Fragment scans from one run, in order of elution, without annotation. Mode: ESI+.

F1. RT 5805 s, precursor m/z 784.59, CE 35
{"peakList": [[253.31, 26], [261.00, 8], [279.04, 55], [293.26, 21], [358.20, 15], [366.30, 23], [377.34, 17], [392.22, 16], [432.19, 21], [445.63, 14], [464.54, 19], [477.28, 11], [479.49, 13], [480.46, 18], [491.67, 9], [494.48, 10], [502.47, 10], [548.44, 14], [558.22, 16], [574.55, 34], [576.51, 16], [649.52, 11], [651.24, 11], [656.99, 14], [668.43, 13], [671.41, 30], [683.69, 13], [685.75, 13], [710.51, 19], [713.13, 16], [717.41, 19], [748.23, 11], [749.01, 46], [766.44, 100], [767.47, 47], [768.61, 13]]}

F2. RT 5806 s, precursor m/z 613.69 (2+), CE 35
{"peakList": [[220.93, 6], [298.43, 10], [303.11, 10], [305.36, 10], [306.50, 6], [307.18, 12], [309.19, 11], [337.06, 7], [351.40, 7], [353.19, 9], [355.22, 6], [371.11, 16], [407.29, 6], [411.38, 8], [415.35, 30], [438.48, 6], [462.81, 9], [475.24, 6], [483.57, 11], [493.07, 8], [504.12, 7], [509.32, 13], [521.15, 9], [527.51, 10], [533.48, 12], [553.77, 6], [556.59, 7], [564.24, 6], [567.70, 7], [568.73, 12], [572.66, 13], [578.51, 20], [595.52, 31], [596.27, 25], [597.33, 100], [611.02, 11]]}

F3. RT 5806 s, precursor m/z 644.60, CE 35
{"peakList": [[238.15, 4], [240.93, 5], [255.18, 6], [283.19, 4], [285.22, 4], [296.97, 6], [322.95, 6], [331.18, 6], [335.41, 29], [336.53, 24], [337.60, 20], [352.93, 7], [356.19, 11], [371.18, 14], [373.73, 5], [391.15, 3], [398.60, 5], [436.82, 3], [459.30, 100], [465.33, 4], [484.36, 4], [490.73, 9], [495.36, 3], [510.27, 3], [523.38, 8], [543.90, 4], [555.21, 4], [557.73, 7], [577.09, 11], [586.55, 11], [595.10, 10], [601.12, 3], [609.45, 10], [626.45, 36], [627.19, 40], [644.70, 9]]}

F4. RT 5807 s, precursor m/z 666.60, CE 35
{"peakList": [[281.96, 8], [311.38, 12], [312.98, 5], [345.42, 5], [355.41, 7], [389.12, 6], [417.43, 9], [420.91, 6], [428.95, 7], [434.48, 5], [435.50, 6], [439.62, 13], [443.51, 7], [445.47, 5], [455.44, 7], [461.04, 5], [462.96, 4], [465.32, 11], [471.16, 6], [475.72, 7], [479.15, 6], [541.15, 6], [563.53, 6], [578.21, 13], [580.87, 9], [582.85, 4], [587.47, 4], [597.07, 10], [607.48, 14], [617.39, 18], [621.02, 5], [631.69, 20], [632.60, 6], [649.44, 100], [650.49, 7], [658.67, 5]]}

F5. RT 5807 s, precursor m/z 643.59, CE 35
{"peakList": [[221.33, 7], [223.59, 4], [249.17, 3], [252.72, 3], [305.26, 3], [309.16, 7], [326.79, 3], [331.14, 4], [333.62, 4], [335.19, 9], [336.49, 4], [337.24, 9], [371.35, 3], [397.22, 3], [415.37, 3], [459.26, 100], [515.94, 3], [542.78, 6], [546.27, 3], [552.44, 5], [559.51, 6], [577.56, 4], [579.51, 5], [585.34, 16], [586.11, 3], [590.99, 7], [593.05, 3], [597.97, 3], [599.83, 9], [600.64, 5], [602.71, 3], [613.19, 5], [626.05, 17], [626.94, 52], [627.70, 5], [643.78, 4]]}

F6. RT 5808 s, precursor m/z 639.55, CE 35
{"peakList": [[190.19, 8], [201.08, 5], [205.07, 7], [243.19, 5], [276.17, 5], [283.23, 7], [333.46, 17], [335.26, 5], [370.27, 9], [371.13, 20], [377.28, 5], [387.31, 19], [388.19, 10], [389.30, 78], [390.32, 66], [394.70, 4], [405.64, 9], [406.72, 27], [407.84, 34], [409.44, 5], [414.51, 8], [430.06, 7], [440.35, 7], [536.34, 7], [559.33, 5], [567.63, 4], [573.63, 8], [594.91, 7], [595.65, 19], [599.20, 4], [605.18, 13], [611.50, 8], [612.60, 14], [621.45, 57], [622.44, 100], [623.52, 7]]}

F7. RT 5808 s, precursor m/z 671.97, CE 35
{"peakList": [[265.35, 20], [289.28, 5], [309.27, 5], [341.43, 8], [375.12, 10], [387.25, 4], [396.80, 5], [401.38, 6], [403.35, 4], [411.88, 8], [417.23, 6], [419.27, 19], [420.56, 4], [436.33, 4], [452.35, 7], [466.40, 4], [499.59, 5], [503.45, 10], [515.37, 4], [519.24, 5], [525.34, 4], [527.43, 8], [576.53, 4], [577.20, 4], [598.17, 5], [604.47, 6], [617.63, 7], [622.34, 8], [625.72, 16], [626.65, 6], [635.56, 19], [636.67, 10], [637.53, 4], [653.47, 100], [654.54, 6], [655.31, 23]]}

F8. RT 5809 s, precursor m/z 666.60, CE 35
{"peakList": [[311.16, 7], [335.27, 5], [345.48, 5], [359.24, 4], [360.93, 15], [363.05, 5], [379.54, 8], [387.08, 6], [389.60, 10], [412.40, 5], [415.47, 7], [419.26, 10], [435.81, 13], [477.22, 6], [495.43, 5], [497.47, 17], [501.41, 5], [509.65, 5], [514.74, 7], [515.77, 7], [521.54, 14], [553.05, 12], [553.89, 6], [575.59, 5], [578.79, 6], [582.78, 8], [593.34, 17], [597.30, 7], [603.81, 7], [621.24, 12], [631.46, 10], [636.10, 4], [637.98, 4], [639.32, 5], [649.40, 100], [650.26, 15]]}

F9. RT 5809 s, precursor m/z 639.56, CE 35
{"peakList": [[204.94, 25], [218.88, 10], [268.15, 8], [282.36, 12], [304.46, 8], [333.35, 13], [335.49, 21], [337.79, 8], [341.52, 10], [345.32, 10], [369.46, 16], [371.32, 38], [372.32, 28], [387.37, 40], [388.32, 35], [389.33, 69], [390.19, 46], [390.90, 9], [406.51, 34], [407.79, 66], [485.26, 10], [487.23, 8], [555.68, 8], [587.36, 11], [588.93, 13], [591.46, 20], [593.51, 10], [594.60, 15], [599.19, 8], [604.18, 14], [605.20, 32], [611.43, 19], [612.54, 42], [621.60, 42], [622.56, 100], [623.36, 37]]}

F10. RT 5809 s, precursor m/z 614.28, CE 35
{"peakList": [[225.16, 6], [252.42, 4], [253.14, 4], [287.10, 11], [295.21, 4], [305.20, 8], [306.55, 8], [307.32, 16], [308.94, 14], [315.18, 9], [324.72, 6], [354.47, 4], [361.01, 6], [390.50, 6], [395.23, 4], [415.39, 27], [466.32, 4], [509.44, 8], [511.40, 4], [513.62, 5], [525.49, 8], [529.45, 11], [545.88, 10], [553.55, 5], [554.53, 4], [555.49, 4], [567.56, 20], [568.81, 7], [572.90, 7], [577.58, 5], [579.32, 5], [581.34, 4], [585.44, 6], [595.75, 21], [596.44, 15], [597.20, 100]]}

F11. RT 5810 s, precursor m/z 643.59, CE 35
{"peakList": [[211.11, 4], [212.93, 4], [221.22, 5], [222.99, 4], [237.27, 3], [251.26, 4], [264.92, 17], [267.14, 6], [283.14, 3], [309.33, 5], [324.34, 3], [335.53, 27], [336.37, 17], [352.94, 7], [367.22, 3], [371.29, 3], [376.78, 4], [407.38, 3], [415.24, 7], [427.33, 5], [436.15, 6], [454.52, 4], [459.39, 100], [462.22, 3], [498.24, 3], [503.52, 6], [523.27, 6], [570.28, 3], [576.82, 5], [582.93, 8], [585.11, 4], [597.10, 3], [610.41, 3], [626.38, 19], [627.30, 54], [643.70, 3]]}

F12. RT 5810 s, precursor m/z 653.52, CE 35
{"peakList": [[190.74, 2], [201.09, 2], [215.11, 6], [265.26, 6], [292.97, 2], [313.37, 2], [317.43, 2], [323.42, 5], [345.34, 2], [371.35, 5], [373.45, 3], [383.31, 4], [385.25, 2], [387.17, 6], [389.36, 3], [401.32, 5], [403.42, 5], [405.38, 2], [407.09, 3], [414.92, 3], [443.36, 4], [470.56, 2], [471.38, 5], [495.42, 2], [505.48, 2], [509.51, 2], [523.52, 5], [535.51, 2], [547.54, 3], [579.17, 4], [591.72, 2], [593.20, 3], [599.59, 4], [616.98, 4], [635.56, 100], [636.42, 3]]}

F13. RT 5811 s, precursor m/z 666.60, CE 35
{"peakList": [[245.00, 6], [263.11, 6], [271.80, 9], [311.71, 9], [324.96, 14], [337.49, 17], [350.09, 6], [371.34, 6], [394.91, 12], [407.13, 14], [417.58, 8], [425.23, 9], [429.09, 6], [441.07, 7], [458.40, 12], [462.65, 17], [466.52, 6], [469.39, 13], [477.19, 14], [481.10, 7], [503.28, 12], [530.79, 11], [549.17, 12], [562.96, 15], [567.26, 6], [577.56, 7], [579.69, 8], [583.71, 7], [593.33, 13], [613.22, 6], [614.27, 12], [623.33, 17], [631.06, 18], [631.73, 8], [639.14, 10], [649.55, 100]]}

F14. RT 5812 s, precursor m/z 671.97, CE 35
{"peakList": [[209.13, 3], [211.06, 5], [236.90, 4], [247.22, 3], [265.53, 4], [289.22, 3], [310.04, 5], [314.01, 5], [322.28, 9], [331.31, 3], [336.38, 4], [341.43, 6], [353.30, 6], [362.14, 3], [365.55, 7], [383.37, 3], [407.00, 4], [425.27, 5], [457.62, 7], [503.29, 13], [521.28, 4], [523.29, 6], [557.41, 5], [567.09, 3], [572.92, 5], [583.08, 7], [583.77, 4], [597.22, 4], [604.33, 4], [625.45, 5], [626.60, 4], [627.58, 5], [635.33, 7], [653.35, 100], [654.09, 5], [655.33, 7]]}

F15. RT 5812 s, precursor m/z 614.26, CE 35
{"peakList": [[265.01, 10], [267.41, 6], [287.24, 7], [305.21, 7], [307.25, 23], [308.19, 6], [315.09, 19], [330.99, 8], [333.44, 14], [347.42, 6], [353.29, 8], [381.21, 10], [391.18, 6], [394.58, 8], [407.25, 15], [415.20, 24], [429.07, 6], [454.97, 12], [479.34, 11], [483.47, 8], [525.57, 9], [528.27, 10], [545.47, 8], [546.54, 10], [547.56, 12], [553.22, 9], [555.36, 8], [567.59, 19], [568.44, 8], [569.08, 9], [572.22, 7], [578.36, 19], [579.25, 19], [595.50, 24], [596.37, 38], [597.42, 100]]}

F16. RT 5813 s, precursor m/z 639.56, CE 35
{"peakList": [[187.10, 12], [189.72, 10], [203.21, 9], [218.96, 20], [283.02, 19], [303.31, 8], [320.26, 8], [333.50, 57], [369.37, 20], [371.30, 42], [372.39, 13], [384.52, 13], [387.44, 43], [388.22, 37], [389.30, 61], [390.32, 85], [407.07, 78], [408.00, 51], [421.61, 8], [424.68, 12], [450.23, 18], [476.47, 8], [477.42, 13], [517.09, 9], [552.40, 18], [553.16, 11], [577.63, 8], [579.95, 10], [590.30, 8], [594.65, 16], [605.05, 22], [611.43, 50], [612.59, 17], [621.52, 67], [622.49, 100], [623.72, 35]]}

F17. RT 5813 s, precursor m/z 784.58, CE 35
{"peakList": [[293.20, 26], [349.36, 86], [361.21, 79], [364.21, 99], [419.24, 32], [446.27, 35], [450.07, 36], [468.51, 22], [501.44, 34], [503.76, 78], [511.11, 66], [517.73, 43], [529.50, 85], [573.34, 88], [606.85, 26], [608.20, 29], [618.63, 81], [632.65, 52], [647.07, 25], [654.35, 32], [679.47, 62], [694.59, 100], [696.52, 88], [697.28, 34], [699.20, 36], [703.51, 36], [712.34, 71], [713.40, 40], [716.10, 50], [717.09, 68], [723.02, 46], [723.69, 72], [726.20, 54], [738.11, 81], [740.24, 74], [746.13, 33]]}

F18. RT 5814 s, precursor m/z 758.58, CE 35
{"peakList": [[349.47, 34], [359.15, 23], [361.33, 18], [379.14, 21], [380.85, 29], [401.60, 15], [429.50, 24], [431.91, 14], [458.45, 32], [459.27, 14], [475.47, 23], [484.90, 38], [492.75, 15], [499.41, 30], [505.00, 24], [507.21, 17], [508.28, 27], [516.49, 21], [520.40, 19], [530.46, 39], [536.62, 26], [548.55, 35], [566.06, 42], [572.51, 16], [592.50, 29], [604.42, 34], [626.99, 15], [657.37, 56], [668.34, 22], [698.46, 15], [711.73, 15], [721.78, 42], [731.39, 21], [739.66, 100], [740.46, 52], [741.26, 41]]}

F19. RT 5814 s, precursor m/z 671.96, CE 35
{"peakList": [[265.36, 8], [266.97, 5], [271.41, 4], [283.26, 5], [296.95, 3], [308.99, 3], [323.28, 3], [353.26, 4], [370.08, 4], [375.44, 3], [389.41, 6], [394.35, 3], [395.42, 4], [406.93, 9], [416.96, 6], [417.57, 5], [419.45, 6], [439.44, 3], [449.23, 4], [453.14, 3], [474.11, 4], [514.74, 5], [517.43, 4], [542.94, 12], [553.34, 4], [573.69, 3], [611.57, 16], [625.48, 10], [626.93, 7], [627.73, 9], [635.61, 8], [640.33, 7], [653.41, 100], [654.39, 13], [655.34, 9], [669.01, 6]]}

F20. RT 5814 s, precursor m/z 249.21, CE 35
{"peakList": [[78.61, 1], [80.88, 3], [94.91, 9], [97.11, 3], [100.96, 8], [109.01, 3], [114.92, 30], [116.89, 11], [121.07, 2], [121.94, 2], [122.99, 3], [133.07, 1], [135.05, 2], [137.11, 2], [139.07, 1], [150.99, 2], [154.94, 2], [163.75, 3], [170.86, 3], [173.00, 100], [174.97, 10], [176.03, 1], [179.13, 2], [187.20, 3], [189.04, 11], [191.22, 6], [193.05, 3], [203.25, 3], [204.99, 1], [206.52, 2], [207.28, 2], [208.04, 2], [213.16, 4], [221.85, 1], [231.13, 27], [232.08, 2]]}

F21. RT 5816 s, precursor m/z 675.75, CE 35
{"peakList": [[233.14, 10], [253.23, 9], [265.00, 7], [266.86, 6], [311.33, 8], [313.02, 7], [319.36, 8], [341.23, 6], [371.40, 9], [378.30, 9], [396.98, 10], [401.04, 7], [404.39, 9], [429.41, 15], [453.44, 8], [477.27, 6], [483.39, 10], [487.49, 6], [529.42, 7], [533.49, 8], [543.44, 11], [585.69, 7], [597.80, 11], [601.23, 7], [613.35, 6], [615.83, 13], [622.75, 11], [625.27, 10], [629.64, 8], [630.72, 10], [638.53, 21], [639.57, 19], [649.11, 19], [656.90, 15], [657.59, 100], [660.58, 9]]}

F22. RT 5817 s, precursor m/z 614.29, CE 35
{"peakList": [[194.01, 6], [212.13, 5], [221.18, 5], [227.15, 4], [269.36, 7], [271.01, 8], [297.04, 5], [305.23, 4], [307.39, 17], [379.46, 4], [380.57, 7], [415.34, 15], [439.24, 5], [459.22, 5], [478.24, 4], [484.29, 4], [489.23, 5], [491.26, 4], [533.06, 6], [539.57, 9], [543.44, 7], [545.61, 5], [551.20, 7], [552.53, 5], [556.48, 11], [559.61, 10], [564.58, 6], [567.57, 4], [568.40, 7], [572.38, 9], [573.23, 4], [582.44, 9], [595.33, 22], [596.22, 19], [597.36, 100], [601.83, 6]]}

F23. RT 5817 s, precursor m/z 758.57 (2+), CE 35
{"peakList": [[239.33, 48], [264.44, 16], [280.04, 18], [283.77, 32], [286.10, 18], [355.23, 23], [386.47, 18], [409.04, 27], [420.55, 34], [461.21, 21], [472.07, 31], [492.68, 19], [502.58, 16], [505.72, 36], [514.95, 18], [515.92, 30], [521.48, 23], [529.54, 34], [568.08, 19], [582.15, 44], [595.96, 25], [606.77, 19], [618.34, 30], [642.29, 36], [643.63, 42], [667.63, 20], [672.23, 16], [698.15, 24], [699.85, 28], [702.58, 38], [711.63, 17], [713.12, 70], [722.28, 16], [735.04, 26], [736.02, 67], [740.59, 100]]}

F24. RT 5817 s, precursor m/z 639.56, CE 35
{"peakList": [[192.99, 13], [261.26, 9], [268.88, 14], [271.16, 13], [306.93, 12], [309.06, 12], [312.14, 20], [323.19, 11], [332.11, 13], [333.46, 58], [334.53, 20], [335.58, 34], [345.18, 19], [372.31, 13], [373.43, 15], [383.46, 12], [387.81, 12], [389.20, 47], [390.34, 38], [391.43, 21], [408.25, 32], [409.16, 44], [411.23, 10], [445.63, 9], [476.52, 14], [496.47, 9], [567.64, 12], [574.25, 10], [581.13, 13], [592.46, 33], [606.87, 9], [612.65, 10], [621.11, 12], [622.50, 21], [623.44, 100], [624.44, 15]]}

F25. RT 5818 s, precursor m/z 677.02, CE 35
{"peakList": [[203.18, 26], [263.23, 29], [279.26, 58], [306.11, 26], [331.57, 31], [337.75, 31], [343.38, 25], [353.22, 34], [377.37, 70], [389.75, 29], [399.19, 37], [401.06, 35], [447.34, 27], [453.10, 36], [469.42, 33], [473.17, 23], [481.34, 32], [487.28, 34], [528.76, 34], [533.45, 37], [547.40, 27], [558.45, 28], [572.38, 30], [585.34, 34], [587.58, 45], [591.45, 40], [597.51, 52], [603.48, 23], [616.66, 84], [617.55, 34], [622.80, 32], [630.14, 23], [640.30, 51], [641.16, 58], [658.44, 34], [659.44, 100]]}

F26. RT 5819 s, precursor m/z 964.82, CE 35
{"peakList": [[386.37, 19], [397.18, 17], [473.50, 65], [551.30, 27], [552.89, 41], [582.42, 42], [614.66, 42], [622.66, 20], [623.42, 12], [640.27, 67], [641.57, 11], [654.66, 57], [661.79, 12], [682.11, 15], [687.59, 9], [703.61, 25], [706.62, 51], [748.67, 53], [791.79, 21], [795.74, 16], [827.64, 72], [851.44, 18], [887.92, 22], [897.82, 15], [910.30, 69], [918.98, 100], [946.43, 81], [964.47, 15]]}

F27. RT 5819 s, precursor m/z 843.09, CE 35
{"peakList": [[249.43, 27], [279.36, 9], [284.09, 15], [294.33, 32], [321.43, 16], [351.64, 12], [410.41, 21], [415.19, 30], [428.95, 33], [462.15, 18], [468.58, 27], [483.47, 33], [500.41, 26], [509.28, 9], [511.72, 16], [516.86, 17], [529.70, 63], [544.54, 15], [546.24, 27], [547.02, 13], [553.44, 49], [554.42, 31], [568.08, 53], [582.33, 44], [609.71, 49], [706.23, 10], [721.44, 21], [723.59, 25], [755.71, 13], [756.87, 15], [782.92, 17], [795.21, 18], [796.18, 25], [807.32, 100], [824.41, 99], [835.09, 50]]}

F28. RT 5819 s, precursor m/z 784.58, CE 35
{"peakList": [[251.34, 18], [255.22, 34], [293.05, 33], [323.39, 34], [341.14, 20], [347.34, 38], [353.22, 15], [356.36, 35], [367.12, 37], [389.89, 18], [403.29, 16], [410.35, 16], [426.88, 17], [435.32, 38], [501.63, 42], [502.65, 21], [513.20, 19], [517.75, 33], [522.60, 39], [535.11, 15], [536.99, 28], [538.22, 50], [552.61, 33], [567.58, 16], [577.45, 22], [579.37, 77], [609.41, 29], [610.83, 36], [656.19, 27], [700.33, 25], [704.88, 16], [739.73, 87], [740.64, 38], [753.52, 18], [755.05, 21], [767.54, 100]]}

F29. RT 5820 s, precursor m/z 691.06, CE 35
{"peakList": [[263.27, 8], [273.31, 9], [297.33, 9], [369.33, 10], [373.32, 8], [378.31, 8], [383.54, 18], [385.27, 14], [395.30, 7], [401.40, 22], [498.58, 15], [501.04, 16], [502.36, 7], [511.36, 10], [514.58, 9], [542.24, 14], [555.27, 14], [557.28, 13], [561.41, 11], [570.00, 8], [589.39, 10], [602.69, 14], [603.63, 32], [619.55, 21], [621.91, 8], [626.71, 7], [627.61, 16], [630.63, 12], [637.83, 9], [641.50, 15], [649.56, 18], [655.23, 20], [657.45, 12], [668.69, 13], [672.51, 100], [673.47, 80]]}

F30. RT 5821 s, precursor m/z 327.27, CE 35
{"peakList": [[95.06, 1], [96.77, 2], [110.98, 3], [118.04, 1], [123.06, 1], [128.97, 3], [129.96, 3], [130.99, 2], [140.96, 2], [143.01, 4], [144.07, 1], [145.03, 1], [147.04, 1], [152.17, 1], [155.13, 2], [155.94, 2], [157.01, 2], [170.07, 1], [185.07, 2], [200.08, 2], [212.19, 2], [213.22, 3], [214.18, 4], [227.20, 2], [228.17, 7], [242.18, 2], [249.34, 4], [250.23, 6], [254.13, 1], [279.17, 2], [282.29, 9], [292.25, 4], [299.40, 1], [300.34, 1], [309.43, 11], [310.25, 100]]}

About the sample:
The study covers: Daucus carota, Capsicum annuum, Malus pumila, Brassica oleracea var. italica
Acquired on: LTQ-FT (Thermo Fisher Scientific)
Run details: tissue: flesh of fruit; organism: Vitis sp.; isolate: KDRI2022_SE62_KP007
Dataset: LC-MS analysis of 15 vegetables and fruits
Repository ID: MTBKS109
